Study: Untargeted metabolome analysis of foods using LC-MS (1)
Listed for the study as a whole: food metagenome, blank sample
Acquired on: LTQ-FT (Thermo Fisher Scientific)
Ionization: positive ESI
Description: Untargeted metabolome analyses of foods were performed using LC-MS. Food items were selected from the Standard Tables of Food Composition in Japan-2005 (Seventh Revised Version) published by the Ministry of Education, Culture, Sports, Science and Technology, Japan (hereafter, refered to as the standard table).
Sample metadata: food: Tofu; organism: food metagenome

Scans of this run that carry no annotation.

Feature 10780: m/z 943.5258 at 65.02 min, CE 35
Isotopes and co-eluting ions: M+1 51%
{457.3185, 100}

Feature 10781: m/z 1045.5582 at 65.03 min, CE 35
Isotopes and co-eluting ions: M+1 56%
{699.6702, 70} {857.5236, 38} {982.4812, 100} {1009.0807, 15}

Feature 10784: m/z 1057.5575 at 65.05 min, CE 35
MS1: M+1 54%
{1039.6052, 100}

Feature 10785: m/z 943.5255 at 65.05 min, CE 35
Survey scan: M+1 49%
{424.3885, 23} {506.3950, 25} {597.4250, 35} {763.5822, 46} {820.4568, 36} {927.1509, 100} {928.6850, 28}

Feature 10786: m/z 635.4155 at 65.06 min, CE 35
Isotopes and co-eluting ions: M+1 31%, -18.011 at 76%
{441.5212, 12} {498.7831, 7} {510.3122, 10} {545.5856, 37} {603.4025, 17} {617.0833, 100} {617.6913, 36}

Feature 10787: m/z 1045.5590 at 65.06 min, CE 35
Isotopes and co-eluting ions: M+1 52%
{737.2633, 21} {819.8445, 16} {965.2998, 53} {982.6248, 100}

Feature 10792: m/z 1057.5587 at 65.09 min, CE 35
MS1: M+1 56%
{482.2076, 26} {499.0139, 64} {555.6482, 100}

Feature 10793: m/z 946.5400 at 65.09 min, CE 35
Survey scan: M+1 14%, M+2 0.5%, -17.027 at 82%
{273.9648, 29} {466.4413, 100} {912.1602, 62}

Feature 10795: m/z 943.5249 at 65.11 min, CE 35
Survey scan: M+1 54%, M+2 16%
{257.1000, 100} {428.1324, 59} {599.7648, 92} {767.6412, 53}

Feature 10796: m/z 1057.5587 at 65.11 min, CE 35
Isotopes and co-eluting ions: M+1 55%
{564.1154, 41} {893.1000, 85} {916.3258, 100} {978.0360, 75}

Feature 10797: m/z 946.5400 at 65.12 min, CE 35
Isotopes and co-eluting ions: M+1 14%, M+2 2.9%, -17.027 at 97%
{784.4708, 63} {828.3638, 32} {847.2877, 47} {890.1656, 100}

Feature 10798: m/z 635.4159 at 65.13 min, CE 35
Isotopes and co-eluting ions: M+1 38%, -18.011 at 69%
{327.2605, 26} {379.1716, 24} {415.3308, 12} {423.6793, 20} {439.7335, 23} {441.6984, 12} {591.2581, 36} {599.3583, 80} {603.4131, 18} {617.1411, 100}

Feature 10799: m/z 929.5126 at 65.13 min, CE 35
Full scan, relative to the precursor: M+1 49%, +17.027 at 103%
{423.3148, 46} {441.0529, 40} {441.7252, 26} {581.4266, 49} {590.9374, 7} {599.3456, 77} {617.0922, 100} {635.3667, 48} {797.0957, 15} {797.7233, 9}

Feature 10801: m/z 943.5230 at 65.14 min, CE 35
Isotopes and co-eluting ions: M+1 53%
{466.8625, 62} {580.5352, 90} {797.8837, 45} {809.0467, 36} {889.6109, 100}

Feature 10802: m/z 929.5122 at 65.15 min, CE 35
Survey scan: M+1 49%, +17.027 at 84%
{338.9492, 2} {379.1725, 3} {441.3589, 36} {581.4390, 8} {599.2964, 100} {616.9200, 30} {635.2385, 5} {681.3719, 3} {797.3398, 22}

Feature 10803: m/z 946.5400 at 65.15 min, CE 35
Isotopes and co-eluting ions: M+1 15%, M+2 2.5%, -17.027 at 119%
{342.7142, 54} {574.0246, 100} {763.1699, 60} {928.2910, 36}

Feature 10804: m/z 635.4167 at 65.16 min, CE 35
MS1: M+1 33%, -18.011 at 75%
{245.1494, 26} {373.2200, 7} {425.5084, 12} {441.0608, 21} {495.2932, 11} {553.8389, 5} {599.3226, 82} {616.9478, 100}

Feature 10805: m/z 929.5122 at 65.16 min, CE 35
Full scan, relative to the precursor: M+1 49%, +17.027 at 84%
{423.3084, 33} {424.7784, 100} {441.4016, 22} {599.4445, 76} {600.3524, 64} {798.4287, 90}

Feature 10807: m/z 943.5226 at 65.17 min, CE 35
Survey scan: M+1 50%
{423.2990, 36} {441.2308, 44} {581.4988, 10} {599.2758, 100} {600.2448, 13} {605.1868, 39} {617.0449, 50} {781.0077, 22} {796.9258, 31} {925.3145, 18}

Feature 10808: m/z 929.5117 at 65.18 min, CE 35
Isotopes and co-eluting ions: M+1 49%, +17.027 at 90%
{405.4847, 7} {422.7574, 8} {423.4344, 17} {441.2663, 33} {581.2448, 17} {590.4955, 7} {599.4272, 100} {616.9039, 18} {635.2084, 12} {797.4734, 23}

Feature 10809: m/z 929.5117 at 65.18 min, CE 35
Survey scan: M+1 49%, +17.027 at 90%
{315.1117, 26} {424.3690, 31} {425.1701, 18} {441.4775, 23} {442.4167, 34} {535.1116, 40} {599.4419, 76} {622.1208, 85} {636.1511, 100} {894.1554, 39}

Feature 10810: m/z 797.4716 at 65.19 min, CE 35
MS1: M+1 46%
{287.9678, 62} {439.6917, 50} {457.7650, 34} {599.4799, 28} {617.1308, 100}

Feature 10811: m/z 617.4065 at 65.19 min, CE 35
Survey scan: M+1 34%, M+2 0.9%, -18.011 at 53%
{271.2416, 3} {459.8627, 5} {462.2060, 4} {494.2715, 23} {585.2570, 100} {599.4809, 2}

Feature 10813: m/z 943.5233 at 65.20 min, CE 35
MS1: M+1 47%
{423.2455, 69} {441.2227, 66} {485.0768, 18} {599.2050, 100} {604.4841, 21} {605.4017, 25} {616.6404, 33} {617.3553, 40} {780.7460, 36} {797.0522, 34}

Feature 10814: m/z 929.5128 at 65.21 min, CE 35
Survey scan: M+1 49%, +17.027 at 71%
{339.2970, 11} {423.3513, 28} {442.4224, 9} {582.3723, 15} {599.8920, 75} {600.5168, 100} {617.9557, 22} {798.4774, 55} {805.5789, 5} {891.6982, 10}

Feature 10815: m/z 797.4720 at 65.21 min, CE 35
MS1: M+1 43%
{422.9677, 52} {423.8906, 35} {599.6501, 78} {617.1648, 48} {633.4469, 100}

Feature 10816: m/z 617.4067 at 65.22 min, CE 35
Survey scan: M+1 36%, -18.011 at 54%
{271.0566, 2} {460.3602, 4} {462.1986, 4} {494.3241, 20} {585.2531, 100}

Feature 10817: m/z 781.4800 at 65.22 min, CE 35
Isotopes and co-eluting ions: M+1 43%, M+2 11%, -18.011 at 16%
{343.0966, 17} {383.3718, 14} {443.3072, 61} {529.7756, 100} {737.2894, 73}

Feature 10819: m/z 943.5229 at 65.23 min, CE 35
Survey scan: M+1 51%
{423.4919, 28} {441.2876, 54} {580.9231, 11} {599.2466, 100} {600.1938, 10} {605.1804, 21} {617.1505, 33} {635.1830, 21} {781.3794, 10} {797.2058, 28}

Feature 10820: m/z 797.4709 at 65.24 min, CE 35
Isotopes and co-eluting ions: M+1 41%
{259.2887, 27} {271.0412, 34} {423.3088, 100} {441.3801, 19} {535.2951, 59} {599.5255, 77}

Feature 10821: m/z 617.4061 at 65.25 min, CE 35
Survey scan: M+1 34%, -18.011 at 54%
{399.0944, 2} {460.1885, 8} {462.3741, 6} {494.0752, 17} {547.7110, 2} {585.2371, 100} {599.1182, 8}

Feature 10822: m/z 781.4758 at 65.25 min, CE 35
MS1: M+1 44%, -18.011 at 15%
{405.3568, 77} {457.2775, 100}

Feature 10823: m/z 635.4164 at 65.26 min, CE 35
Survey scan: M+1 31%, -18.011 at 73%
{406.3978, 28} {495.3035, 27} {526.3988, 18} {548.3369, 18} {600.3848, 100} {605.2010, 16} {618.1881, 96}

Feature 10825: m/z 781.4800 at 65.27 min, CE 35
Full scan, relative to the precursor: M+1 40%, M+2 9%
{247.6633, 74} {395.2534, 66} {441.2014, 100} {458.8181, 71}

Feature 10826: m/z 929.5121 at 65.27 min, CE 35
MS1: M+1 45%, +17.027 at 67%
{442.2634, 38} {714.9695, 21} {899.6845, 100}

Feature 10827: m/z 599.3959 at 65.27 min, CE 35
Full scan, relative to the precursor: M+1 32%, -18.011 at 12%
{247.1457, 6} {351.1707, 8} {365.3181, 6} {379.2013, 6} {405.4405, 25} {421.4345, 8} {423.4466, 65} {441.2706, 33} {563.4020, 8} {581.4206, 100}

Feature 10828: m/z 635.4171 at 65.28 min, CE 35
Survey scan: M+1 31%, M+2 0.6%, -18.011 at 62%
{468.0266, 100} {525.0793, 68} {547.9444, 19} {562.8440, 83} {573.0157, 23} {600.4002, 47} {618.0392, 47} {618.8704, 88}

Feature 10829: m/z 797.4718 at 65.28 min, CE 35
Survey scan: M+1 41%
{233.0885, 27} {383.2572, 26} {423.0525, 15} {441.4171, 30} {442.5381, 82} {599.1194, 30} {600.5914, 15} {617.3616, 28} {618.6771, 100} {713.5743, 13}

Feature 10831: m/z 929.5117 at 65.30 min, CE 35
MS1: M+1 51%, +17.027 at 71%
{425.7392, 20} {442.4930, 17} {443.3133, 28} {583.3361, 24} {599.2260, 38} {600.2118, 100} {601.3019, 93} {618.8584, 23} {797.3073, 12} {798.8642, 55}

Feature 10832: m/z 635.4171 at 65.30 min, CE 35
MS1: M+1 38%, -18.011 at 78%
{395.8677, 100} {600.5490, 13}

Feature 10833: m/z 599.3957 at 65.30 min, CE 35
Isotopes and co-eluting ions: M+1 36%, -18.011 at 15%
{247.1348, 8} {351.0240, 11} {365.3007, 7} {379.3467, 7} {383.3626, 6} {405.4291, 22} {423.3685, 64} {441.3788, 37} {563.4748, 6} {581.3902, 100}

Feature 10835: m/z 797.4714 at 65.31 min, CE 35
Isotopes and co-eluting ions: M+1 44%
{618.0196, 100} {649.1518, 51} {672.1261, 30} {779.7712, 17}

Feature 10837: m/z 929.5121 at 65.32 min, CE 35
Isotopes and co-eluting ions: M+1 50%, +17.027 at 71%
{365.0906, 28} {423.2181, 18} {424.3589, 40} {441.4847, 49} {459.5250, 44} {599.5213, 79} {601.2786, 82} {619.0074, 100} {637.1974, 22} {798.6811, 14}

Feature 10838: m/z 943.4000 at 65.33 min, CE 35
{750.7097, 71} {782.1718, 100}

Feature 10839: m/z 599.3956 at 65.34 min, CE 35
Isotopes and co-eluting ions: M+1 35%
{203.0478, 7} {351.1844, 13} {365.2131, 7} {379.1945, 7} {405.4489, 31} {421.3682, 10} {423.3515, 62} {441.3983, 38} {563.4161, 8} {581.4851, 100}

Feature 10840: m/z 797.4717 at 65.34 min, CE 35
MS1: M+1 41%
{285.9554, 25} {340.1028, 38} {423.4494, 38} {600.5612, 86} {617.4815, 100} {779.9818, 45}

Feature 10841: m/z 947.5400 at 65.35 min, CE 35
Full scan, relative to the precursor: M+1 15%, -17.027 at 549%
{450.6660, 26} {712.8815, 100} {876.4594, 23}

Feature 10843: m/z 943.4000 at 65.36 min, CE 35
{425.2518, 100}

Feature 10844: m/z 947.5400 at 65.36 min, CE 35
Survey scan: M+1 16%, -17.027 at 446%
{331.4318, 100} {489.2678, 91} {894.3851, 52}

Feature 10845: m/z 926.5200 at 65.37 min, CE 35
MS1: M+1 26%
{455.9031, 100} {492.4447, 26}

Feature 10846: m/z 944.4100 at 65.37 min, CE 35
{423.4033, 19} {441.3408, 39} {581.3501, 10} {599.2725, 63} {605.2280, 15} {617.0742, 40} {634.8099, 9} {763.0043, 7} {781.1648, 8} {797.1789, 100}

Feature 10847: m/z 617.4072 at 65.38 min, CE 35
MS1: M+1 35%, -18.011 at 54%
{203.0414, 8} {300.2622, 31} {313.3664, 15} {406.4862, 28} {441.9397, 15} {489.3922, 12} {582.5067, 12} {586.3594, 100} {600.0171, 96}

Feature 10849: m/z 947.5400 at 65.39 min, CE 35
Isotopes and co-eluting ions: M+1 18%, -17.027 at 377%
{445.4661, 19} {674.3515, 22} {738.3441, 93} {929.5701, 100}

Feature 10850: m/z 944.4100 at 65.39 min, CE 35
{423.4437, 24} {441.2829, 33} {581.4215, 14} {599.3189, 64} {605.1161, 20} {617.0377, 42} {635.1395, 7} {780.9360, 14} {797.1601, 100} {798.1120, 5}

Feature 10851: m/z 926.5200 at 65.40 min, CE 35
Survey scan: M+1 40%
{400.2271, 100} {432.2880, 32}

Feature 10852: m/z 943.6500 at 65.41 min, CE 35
{405.7286, 6} {441.2982, 49} {581.3281, 10} {599.3339, 100} {605.0036, 21} {617.1591, 32} {635.2145, 23} {781.3226, 14} {797.0225, 97} {925.5571, 9}

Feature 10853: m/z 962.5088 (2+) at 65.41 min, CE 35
{733.2736, 22} {808.3625, 16} {816.5254, 29} {889.3568, 66} {981.5137, 15} {1845.1259, 22} {1865.6277, 19} {1874.5974, 30} {1915.8265, 100} {1924.2654, 27}

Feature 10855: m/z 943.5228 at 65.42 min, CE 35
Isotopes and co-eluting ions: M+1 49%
{423.1528, 31} {425.4703, 74} {599.4461, 70} {600.2911, 88} {601.3260, 54} {618.3480, 83} {619.4769, 35} {634.8698, 60} {768.0357, 35} {798.2318, 100}

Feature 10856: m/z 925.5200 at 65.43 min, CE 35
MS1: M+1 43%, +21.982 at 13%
{359.0159, 100}

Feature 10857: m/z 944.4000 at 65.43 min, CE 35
{423.4841, 19} {441.2744, 40} {581.3474, 13} {599.2525, 58} {600.2563, 19} {605.1285, 12} {616.9797, 44} {781.1054, 11} {797.2281, 100} {798.3237, 30}
